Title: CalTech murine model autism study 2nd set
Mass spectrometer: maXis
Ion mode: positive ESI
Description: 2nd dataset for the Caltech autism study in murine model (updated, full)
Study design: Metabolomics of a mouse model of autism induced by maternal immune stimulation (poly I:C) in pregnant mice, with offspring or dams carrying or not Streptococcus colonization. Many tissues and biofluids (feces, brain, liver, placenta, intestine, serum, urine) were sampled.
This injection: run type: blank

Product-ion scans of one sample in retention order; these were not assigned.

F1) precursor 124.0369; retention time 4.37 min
113.962 (869); 124.033 (999)

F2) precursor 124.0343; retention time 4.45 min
80.048 (314); 84.952 (314);
96.048 (302); 108.123 (163);
121.032 (348); 124.038 (999)

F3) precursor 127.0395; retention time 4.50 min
81.070 (54); 84.961 (376);
87.065 (47); 102.968 (60);
118.029 (98); 120.979 (76);
127.040 (999)

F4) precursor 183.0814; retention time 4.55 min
77.008 (168); 79.021 (168);
97.969 (189); 106.035 (224);
113.964 (328); 115.029 (230);
119.079 (196); 123.053 (196);
123.073 (168); 132.062 (265);
136.052 (203); 140.993 (238);
159.968 (622); 161.100 (999);
165.015 (217); 171.016 (245);
179.104 (377); 181.036 (210)

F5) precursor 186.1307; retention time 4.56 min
75.024 (121); 85.064 (121);
114.954 (125); 130.979 (135);
141.063 (130); 142.023 (145);
142.074 (125); 143.087 (169);
153.067 (154); 162.099 (290);
163.114 (999); 167.152 (174);
169.122 (251); 181.012 (125);
181.124 (222); 181.951 (290);
182.132 (125); 186.128 (879)

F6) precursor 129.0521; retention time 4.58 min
86.988 (72); 94.021 (95);
97.991 (95); 105.041 (95);
110.060 (76); 112.079 (72);
115.014 (102); 117.005 (115);
125.003 (95); 129.052 (999)

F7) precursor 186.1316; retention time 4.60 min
81.074 (116); 83.089 (110);
109.099 (91); 127.095 (231);
127.992 (88); 128.954 (104);
150.141 (100); 158.062 (91);
161.104 (88); 162.015 (97);
162.996 (88); 163.115 (865);
164.113 (137); 172.879 (100);
181.125 (999); 182.125 (204);
183.083 (125); 186.130 (637)

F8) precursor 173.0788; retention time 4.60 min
81.069 (105); 84.959 (105);
97.992 (78); 99.005 (99);
109.100 (82); 113.961 (99);
118.068 (92); 122.021 (204);
125.985 (68); 132.008 (166);
137.016 (88); 149.914 (61);
149.940 (143); 150.015 (479);
154.079 (78); 159.970 (99);
167.954 (68); 173.080 (999)

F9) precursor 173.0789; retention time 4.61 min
84.961 (60); 95.086 (50);
115.958 (67); 122.016 (62);
127.081 (46); 127.114 (65);
132.003 (79); 132.893 (81);
132.949 (79); 134.061 (72);
137.050 (67); 148.974 (86);
149.054 (86); 150.015 (678);
155.110 (67); 165.001 (46);
165.065 (60); 173.080 (999)

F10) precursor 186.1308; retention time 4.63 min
79.021 (192); 100.086 (115);
102.095 (132); 147.986 (158);
149.127 (120); 159.967 (120);
160.029 (201); 162.993 (145);
163.113 (999); 163.174 (145);
164.064 (149); 164.115 (269);
167.106 (149); 171.145 (141);
174.038 (209); 180.113 (120);
181.123 (739); 186.131 (606)

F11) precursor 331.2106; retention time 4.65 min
124.088 (11); 132.985 (10);
149.063 (41); 171.013 (11);
174.096 (9); 191.036 (10);
219.021 (13); 229.063 (8);
230.972 (16); 231.212 (10);
235.978 (10); 255.094 (13);
298.144 (19); 315.152 (9);
320.034 (10); 329.105 (16);
329.194 (183); 331.210 (999)

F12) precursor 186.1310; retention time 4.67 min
108.053 (76); 127.110 (106);
134.039 (112); 135.083 (91);
139.111 (79); 143.055 (97);
145.107 (252); 161.101 (109);
162.101 (179); 163.005 (79);
163.115 (962); 164.114 (173);
173.103 (100); 179.112 (88);
181.125 (999); 181.949 (88);
182.127 (249); 186.131 (455)

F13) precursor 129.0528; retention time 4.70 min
74.975 (89); 81.019 (147);
83.069 (89); 84.081 (116);
86.077 (62); 107.971 (58);
111.080 (139); 115.024 (77);
119.022 (101); 119.038 (93);
126.979 (108); 129.053 (999)

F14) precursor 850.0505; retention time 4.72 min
135.006 (41); 299.921 (40);
319.934 (38); 335.131 (39);
337.932 (35); 418.153 (34);
431.944 (44); 559.097 (46);
582.039 (45); 584.980 (45);
592.847 (39); 617.163 (36);
675.975 (172); 693.664 (47);
763.107 (39); 808.001 (999);
809.005 (152); 850.044 (250)

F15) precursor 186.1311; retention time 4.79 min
88.046 (77); 93.070 (80);
94.041 (68); 116.049 (74);
127.059 (91); 143.005 (83);
143.068 (100); 143.995 (57);
145.085 (63); 145.106 (91);
158.119 (88); 163.059 (137);
163.116 (999); 164.106 (83);
167.094 (65); 181.127 (945);
181.949 (137); 186.131 (592)

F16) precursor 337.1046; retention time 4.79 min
137.060 (79); 161.128 (79);
178.076 (129); 206.106 (96);
224.034 (126); 225.062 (117);
234.039 (79); 244.061 (99);
264.175 (184); 265.080 (131);
288.695 (93); 307.153 (93);
313.200 (88); 331.222 (143);
335.140 (114); 335.224 (543);
335.323 (85); 337.103 (999)

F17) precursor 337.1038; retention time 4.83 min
137.036 (102); 149.096 (87);
154.986 (81); 167.065 (87);
193.060 (90); 193.130 (87);
194.064 (105); 211.013 (109);
223.142 (121); 228.169 (87);
282.129 (81); 303.160 (105);
313.077 (87); 313.121 (109);
325.670 (81); 335.191 (354);
335.224 (453); 337.105 (999)

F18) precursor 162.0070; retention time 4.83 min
79.054 (587); 101.954 (396);
117.069 (460); 137.054 (999);
160.071 (666)

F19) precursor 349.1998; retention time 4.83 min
113.093 (87); 123.079 (93);
137.132 (117); 185.121 (90);
191.060 (87); 193.085 (114);
202.067 (96); 223.093 (105);
228.886 (105); 241.072 (96);
274.090 (123); 283.288 (105);
303.022 (90); 319.217 (96);
333.206 (123); 333.321 (90);
347.186 (399); 349.197 (999)

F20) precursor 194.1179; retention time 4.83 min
111.116 (66); 119.000 (99);
135.046 (297); 135.078 (136);
137.011 (50); 139.941 (91);
162.071 (99); 170.976 (87);
171.037 (103); 189.043 (239);
192.110 (145); 194.120 (999)

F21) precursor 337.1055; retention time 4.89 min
107.091 (72); 142.967 (72);
151.112 (80); 157.077 (95);
158.054 (83); 166.120 (69);
209.034 (72); 212.075 (80);
219.975 (75); 251.180 (95);
254.077 (95); 264.976 (126);
265.133 (75); 295.129 (75);
329.197 (83); 335.176 (118);
335.224 (709); 337.105 (999)

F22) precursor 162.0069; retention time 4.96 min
79.022 (729); 79.950 (513);
93.944 (891); 98.009 (594);
117.001 (540); 118.026 (864);
119.047 (783); 120.964 (648);
137.051 (729); 139.980 (837);
145.103 (675); 149.051 (999);
150.063 (297); 151.146 (594);
160.053 (351); 160.071 (540);
160.120 (378)

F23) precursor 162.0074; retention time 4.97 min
89.058 (709); 105.032 (232);
119.044 (275); 128.052 (304);
129.061 (478); 132.957 (376);
133.940 (319); 137.052 (883);
138.081 (608); 139.979 (304);
140.060 (290); 140.083 (463);
149.064 (405); 150.058 (999);
151.007 (333); 151.073 (622);
160.069 (550)

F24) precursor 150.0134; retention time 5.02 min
89.060 (131); 107.075 (182);
123.083 (126); 124.026 (172);
132.004 (161); 135.033 (76);
135.103 (126); 137.051 (161);
138.028 (187); 138.956 (66);
139.845 (192); 144.034 (146);
150.014 (999)

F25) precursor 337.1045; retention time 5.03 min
125.020 (77); 165.091 (103);
186.920 (103); 193.002 (80);
207.054 (82); 219.136 (80);
250.936 (77); 256.061 (85);
271.155 (94); 275.073 (109);
289.101 (103); 297.041 (91);
301.971 (74); 306.107 (85);
313.137 (121); 319.345 (106);
335.217 (722); 337.106 (999)

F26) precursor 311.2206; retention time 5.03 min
139.038 (198); 139.112 (404);
143.082 (246); 173.137 (192);
183.952 (205); 199.059 (198);
207.138 (294); 208.090 (240);
237.191 (212); 246.114 (253);
253.143 (205); 266.039 (226);
274.096 (246); 275.205 (411);
279.240 (438); 293.215 (999);
309.130 (506); 309.179 (383)

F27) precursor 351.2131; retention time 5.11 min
122.035 (162); 137.057 (97);
141.161 (103); 181.078 (94);
183.037 (100); 185.995 (97);
193.115 (168); 207.097 (94);
207.135 (94); 221.112 (171);
234.097 (107); 239.042 (97);
268.236 (103); 300.917 (129);
303.113 (123); 349.161 (149);
349.197 (760); 351.212 (999)

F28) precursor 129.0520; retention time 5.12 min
86.070 (82); 87.956 (103);
97.014 (68); 111.116 (82);
117.005 (120); 126.031 (97);
127.085 (47); 129.052 (999)

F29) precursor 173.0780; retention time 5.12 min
88.012 (55); 99.005 (68);
112.037 (68); 122.011 (55);
129.025 (33); 131.002 (90);
131.925 (60); 139.112 (82);
150.014 (999); 153.072 (90);
156.072 (66); 162.010 (99);
167.954 (90); 173.079 (690)

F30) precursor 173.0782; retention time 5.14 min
100.048 (82); 131.026 (173);
131.111 (94); 131.997 (132);
133.042 (50); 134.012 (53);
146.044 (110); 149.938 (119);
150.017 (754); 151.016 (126);
154.988 (82); 161.060 (223);
168.075 (110); 168.975 (75);
173.077 (999)

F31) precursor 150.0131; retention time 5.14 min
99.004 (589); 105.034 (589);
128.049 (564); 130.859 (435);
140.065 (743); 141.184 (743);
144.050 (666); 145.012 (640);
146.029 (512); 148.022 (999);
150.016 (948)

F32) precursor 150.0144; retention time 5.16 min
81.071 (143); 90.976 (161);
99.003 (143); 106.070 (168);
107.017 (211); 116.053 (217);
117.006 (136); 132.004 (112);
133.946 (87); 137.057 (285);
138.065 (161); 139.057 (174);
140.058 (217); 147.116 (93);
150.014 (999)

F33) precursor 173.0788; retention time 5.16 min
95.086 (75); 122.013 (98);
127.118 (140); 130.096 (78);
132.004 (118); 139.114 (91);
147.068 (108); 149.069 (98);
150.015 (859); 151.011 (186);
152.184 (39); 152.938 (104);
153.125 (69); 168.028 (65);
173.078 (999)

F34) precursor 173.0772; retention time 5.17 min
81.066 (66); 115.051 (72);
122.019 (113); 132.003 (208);
136.152 (101); 149.024 (66);
149.954 (85); 150.017 (98);
151.071 (66); 154.133 (41);
157.982 (120); 173.079 (999)

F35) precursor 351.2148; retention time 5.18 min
88.040 (105); 96.050 (144);
97.099 (92); 111.038 (111);
114.093 (98); 165.010 (92);
165.079 (95); 179.068 (98);
181.044 (95); 198.064 (92);
252.090 (118); 263.166 (98);
264.164 (138); 306.199 (141);
309.193 (92); 333.212 (134);
349.197 (337); 351.212 (999)

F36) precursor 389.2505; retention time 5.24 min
151.077 (18); 181.160 (18);
183.113 (21); 209.154 (19);
239.198 (16); 256.047 (17);
256.888 (24); 291.951 (22);
308.096 (18); 321.158 (20);
321.186 (16); 325.198 (21);
337.220 (30); 355.235 (17);
367.016 (17); 387.171 (22);
387.233 (270); 389.251 (999)

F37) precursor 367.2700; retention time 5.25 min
109.023 (146); 115.075 (164);
117.091 (382); 219.051 (142);
235.094 (169); 263.119 (160);
265.105 (289); 266.986 (133);
280.128 (160); 288.160 (209);
293.129 (218); 294.033 (146);
319.157 (151); 321.212 (146);
339.200 (138); 365.153 (298);
365.193 (999); 367.268 (546)

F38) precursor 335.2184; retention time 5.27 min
97.065 (60); 101.017 (62);
135.007 (54); 150.070 (76);
151.096 (74); 207.053 (76);
229.024 (66); 251.115 (58);
281.329 (58); 283.100 (54);
293.015 (56); 307.983 (60);
313.232 (54); 315.005 (68);
331.211 (60); 333.164 (62);
333.203 (377); 335.220 (999)

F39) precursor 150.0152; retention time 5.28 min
89.058 (97); 91.959 (88);
99.019 (147); 118.025 (113);
121.040 (101); 122.021 (97);
128.009 (59); 128.051 (164);
132.006 (222); 132.907 (84);
140.059 (50); 142.030 (88);
146.026 (214); 146.064 (147);
148.078 (147); 150.013 (999)

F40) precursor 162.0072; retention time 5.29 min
89.063 (333); 101.130 (345);
117.068 (247); 122.021 (259);
133.837 (432); 137.056 (999);
149.064 (654); 160.015 (333);
160.069 (752)

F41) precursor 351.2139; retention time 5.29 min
119.089 (139); 207.049 (144);
222.047 (144); 223.102 (172);
233.110 (177); 240.125 (144);
249.148 (149); 251.124 (167);
263.155 (288); 275.017 (130);
279.110 (125); 295.158 (158);
314.230 (125); 315.000 (149);
325.233 (190); 333.300 (149);
349.204 (832); 351.215 (999)

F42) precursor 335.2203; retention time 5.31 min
92.058 (47); 97.100 (47);
139.047 (62); 143.076 (64);
189.110 (53); 209.067 (75);
259.122 (51); 261.077 (49);
262.181 (60); 265.082 (51);
268.208 (65); 278.964 (56);
291.202 (67); 319.196 (55);
330.204 (58); 331.219 (53);
333.199 (211); 335.217 (999)

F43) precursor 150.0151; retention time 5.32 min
87.045 (97); 93.070 (126);
100.984 (105); 110.017 (122);
122.021 (92); 127.017 (101);
128.049 (206); 131.052 (55);
133.008 (59); 140.964 (105);
142.028 (122); 144.981 (76);
146.030 (122); 146.063 (113);
150.016 (999)

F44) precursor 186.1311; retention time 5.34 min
75.027 (51); 93.036 (82);
127.097 (62); 142.058 (34);
145.103 (70); 149.133 (35);
163.057 (55); 163.115 (954);
164.111 (39); 167.147 (98);
181.097 (34); 181.126 (999);
182.125 (93); 186.131 (598)

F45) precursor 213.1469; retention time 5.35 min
81.026 (64); 95.085 (60);
125.035 (56); 131.076 (73);
139.074 (89); 142.980 (54);
162.006 (323); 168.071 (62);
170.193 (60); 183.020 (58);
189.045 (79); 190.066 (56);
192.114 (75); 195.114 (108);
200.096 (68); 207.058 (58);
210.933 (60); 213.145 (999)

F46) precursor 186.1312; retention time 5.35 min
75.027 (162); 79.022 (62);
93.035 (57); 107.054 (100);
133.108 (58); 145.104 (221);
149.137 (103); 153.052 (65);
163.115 (999); 164.118 (203);
167.148 (75); 169.156 (70);
181.081 (53); 181.123 (597);
181.951 (76); 182.126 (91);
183.123 (55); 186.130 (808)

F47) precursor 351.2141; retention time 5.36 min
83.049 (83); 107.051 (83);
136.053 (110); 201.036 (83);
221.990 (120); 234.113 (89);
245.080 (68); 249.153 (83);
263.163 (86); 280.140 (76);
291.152 (76); 291.196 (76);
315.194 (94); 335.218 (146);
349.152 (81); 349.200 (689);
349.255 (76); 351.213 (999)

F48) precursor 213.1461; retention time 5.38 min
84.960 (49); 139.063 (71);
141.056 (67); 141.087 (52);
144.000 (110); 151.115 (65);
159.117 (52); 160.069 (81);
162.008 (268); 171.030 (58);
172.956 (54); 177.092 (47);
190.985 (63); 195.117 (112);
195.139 (71); 203.012 (54);
208.031 (49); 213.146 (999)

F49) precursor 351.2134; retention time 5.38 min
137.060 (137); 151.076 (293);
178.077 (97); 179.107 (194);
181.081 (97); 221.115 (102);
222.076 (105); 223.096 (88);
237.083 (91); 249.111 (102);
263.167 (140); 265.138 (97);
269.171 (102); 276.163 (102);
301.001 (120); 326.977 (134);
349.197 (401); 351.215 (999)

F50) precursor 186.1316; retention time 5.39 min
77.003 (59); 79.021 (122);
81.070 (97); 93.038 (85);
121.064 (62); 121.104 (60);
127.096 (158); 145.104 (171);
149.138 (59); 161.101 (57);
163.115 (900); 164.117 (259);
167.144 (107); 169.157 (54);
179.057 (42); 181.126 (842);
182.132 (71); 186.132 (999)

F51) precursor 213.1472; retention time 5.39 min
99.042 (90); 109.104 (97);
121.106 (187); 136.014 (104);
139.079 (93); 143.959 (90);
144.000 (284); 157.047 (104);
158.057 (140); 177.090 (101);
180.977 (115); 185.025 (137);
192.094 (165); 195.130 (320);
195.173 (248); 202.090 (101);
206.933 (111); 213.150 (999)

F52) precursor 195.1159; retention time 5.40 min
95.088 (85); 98.974 (115);
123.082 (102); 125.035 (106);
127.039 (115); 131.954 (98);
133.087 (89); 134.091 (174);
135.042 (302); 155.826 (60);
167.086 (153); 172.015 (170);
172.953 (170); 193.095 (204);
195.115 (999)

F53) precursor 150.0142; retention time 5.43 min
80.946 (213); 109.020 (243);
116.941 (233); 132.002 (446);
137.060 (301); 141.942 (126);
147.934 (233); 148.051 (408);
150.013 (999)

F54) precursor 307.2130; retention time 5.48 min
83.051 (379); 121.027 (390);
153.002 (379); 163.036 (436);
167.041 (517); 171.014 (872);
203.162 (379); 204.929 (367);
216.105 (367); 217.118 (379);
218.095 (436); 223.120 (999);
227.066 (390); 235.140 (379);
239.110 (436); 274.083 (379);
289.106 (379); 305.173 (907)

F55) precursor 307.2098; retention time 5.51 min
83.088 (164); 108.998 (133);
115.076 (133); 125.059 (128);
141.091 (150); 144.111 (146);
149.057 (137); 171.013 (911);
172.023 (146); 200.098 (265);
201.966 (128); 219.037 (124);
220.974 (150); 227.206 (141);
229.123 (150); 281.119 (146);
305.172 (429); 307.213 (999)

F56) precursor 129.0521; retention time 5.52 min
86.966 (138); 86.989 (120);
97.010 (98); 111.119 (116);
119.004 (134); 129.051 (999)

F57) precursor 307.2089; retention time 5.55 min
113.970 (492); 121.015 (388);
151.147 (433); 156.018 (462);
165.075 (403); 165.132 (477);
167.035 (388); 171.016 (999);
193.018 (462); 197.185 (507);
207.995 (403); 222.900 (477);
239.115 (522); 250.091 (433);
285.182 (462); 289.273 (746);
305.173 (552); 305.235 (731)

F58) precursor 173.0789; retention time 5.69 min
79.057 (102); 112.970 (45);
113.150 (98); 121.099 (106);
131.923 (61); 133.965 (61);
147.032 (102); 150.014 (636);
150.067 (106); 150.971 (106);
151.013 (90); 151.074 (110);
157.001 (94); 168.027 (147);
169.100 (135); 171.096 (167);
173.077 (999)

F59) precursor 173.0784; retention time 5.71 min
102.093 (64); 103.076 (52);
113.063 (84); 115.903 (64);
116.062 (81); 116.986 (84);
127.034 (84); 130.037 (84);
132.004 (235); 144.142 (70);
149.946 (127); 150.018 (655);
151.076 (81); 154.124 (55);
155.111 (52); 167.952 (101);
169.094 (61); 173.078 (999)

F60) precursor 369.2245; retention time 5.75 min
85.064 (166); 123.051 (231);
123.081 (211); 181.091 (191);
195.100 (211); 223.031 (191);
246.101 (161); 251.125 (271);
265.223 (166); 268.036 (171);
281.172 (226); 293.129 (276);
301.194 (161); 307.185 (211);
311.156 (176); 344.079 (246);
367.208 (718); 369.222 (999)

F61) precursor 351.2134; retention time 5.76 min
164.081 (51); 171.076 (44);
179.102 (42); 209.075 (88);
223.101 (68); 237.113 (50);
263.153 (55); 263.177 (45);
265.142 (53); 265.181 (58);
277.175 (70); 291.195 (43);
292.202 (49); 305.164 (44);
333.206 (49); 349.158 (79);
349.200 (372); 351.214 (999)

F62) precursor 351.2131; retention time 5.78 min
163.075 (122); 179.067 (103);
186.128 (78); 223.093 (103);
237.145 (158); 249.109 (101);
263.161 (97); 265.134 (78);
265.162 (99); 277.178 (82);
282.091 (78); 293.167 (141);
293.209 (78); 305.168 (88);
307.199 (78); 333.211 (105);
349.199 (500); 351.214 (999)

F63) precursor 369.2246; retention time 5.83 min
129.058 (114); 135.008 (140);
135.080 (127); 137.052 (163);
165.089 (172); 183.143 (107);
187.140 (156); 199.005 (124);
205.167 (130); 236.972 (107);
239.088 (143); 249.060 (111);
307.221 (111); 315.142 (140);
351.199 (176); 367.180 (290);
367.217 (293); 369.225 (999)

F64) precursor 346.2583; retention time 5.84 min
101.024 (507); 109.068 (999);
109.102 (461); 111.082 (768);
121.104 (707); 145.102 (492);
149.077 (492); 165.172 (507);
189.040 (507); 211.171 (784);
215.167 (507); 228.127 (615);
239.058 (476); 273.180 (492);
291.168 (507); 311.240 (522);
327.249 (722); 331.198 (569)

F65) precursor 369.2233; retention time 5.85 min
109.027 (168); 125.020 (198);
171.047 (208); 188.099 (188);
193.073 (183); 195.103 (213);
223.114 (178); 225.110 (287);
269.070 (173); 277.221 (193);
286.869 (163); 311.053 (198);
333.200 (173); 347.176 (188);
351.166 (178); 351.197 (267);
367.210 (430); 369.224 (999)

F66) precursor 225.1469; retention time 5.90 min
85.065 (161); 107.084 (146);
139.079 (171); 155.052 (180);
156.826 (146); 164.088 (136);
176.986 (190); 181.051 (210);
182.105 (161); 183.074 (180);
183.142 (146); 185.030 (141);
185.105 (156); 189.164 (190);
194.113 (239); 208.179 (175);
209.165 (156); 225.151 (999)

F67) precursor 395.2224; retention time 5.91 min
82.073 (65); 148.047 (51);
156.149 (57); 165.053 (57);
171.119 (53); 185.121 (67);
221.070 (91); 267.258 (55);
284.175 (53); 286.162 (63);
293.168 (77); 299.148 (61);
315.065 (69); 359.259 (57);
377.210 (104); 379.293 (55);
393.214 (53); 395.225 (999)

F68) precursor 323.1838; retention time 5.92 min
113.021 (156); 139.076 (146);
156.096 (146); 163.115 (156);
179.029 (200); 203.116 (156);
209.079 (385); 245.127 (156);
280.109 (180); 304.034 (151);
304.776 (180); 307.195 (244);
308.026 (151); 314.017 (161);
321.185 (180); 321.206 (151);
321.243 (931); 323.187 (999)

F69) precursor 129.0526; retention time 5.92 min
124.038 (97); 125.001 (101);
129.052 (999)

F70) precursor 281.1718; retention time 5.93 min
81.070 (128); 85.107 (128);
99.040 (169); 99.084 (137);
133.071 (128); 149.023 (301);
151.022 (137); 153.052 (150);
167.033 (141); 179.066 (219);
181.082 (146); 193.125 (297);
224.141 (150); 239.246 (141);
241.140 (146); 251.076 (155);
265.174 (251); 281.174 (999)

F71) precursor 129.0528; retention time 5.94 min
97.027 (145); 98.948 (140);
108.023 (53); 111.116 (125);
111.971 (97); 113.962 (130);
114.042 (140); 114.957 (106);
120.021 (106); 126.043 (125);
129.051 (999)

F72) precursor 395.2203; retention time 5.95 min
121.099 (41); 123.064 (66);
131.054 (60); 169.102 (45);
204.104 (47); 219.009 (44);
221.017 (45); 241.104 (45);
243.071 (47); 256.130 (47);
347.201 (50); 361.005 (45);
377.330 (57); 378.302 (48);
392.993 (45); 393.232 (69);
393.292 (63); 395.224 (999)

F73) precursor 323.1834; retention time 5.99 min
77.005 (153); 99.043 (140);
149.128 (169); 171.132 (128);
189.043 (153); 207.136 (169);
242.304 (124); 249.137 (190);
263.152 (165); 275.114 (157);
277.146 (198); 289.181 (215);
301.105 (128); 307.186 (235);
321.027 (128); 321.205 (537);
321.243 (855); 323.186 (999)

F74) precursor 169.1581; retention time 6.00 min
89.044 (68); 100.992 (85);
109.102 (99); 111.117 (58);
127.112 (68); 133.997 (89);
134.164 (61); 143.085 (133);
146.091 (99); 151.099 (164);
151.154 (89); 157.013 (78);
167.076 (109); 169.157 (999)
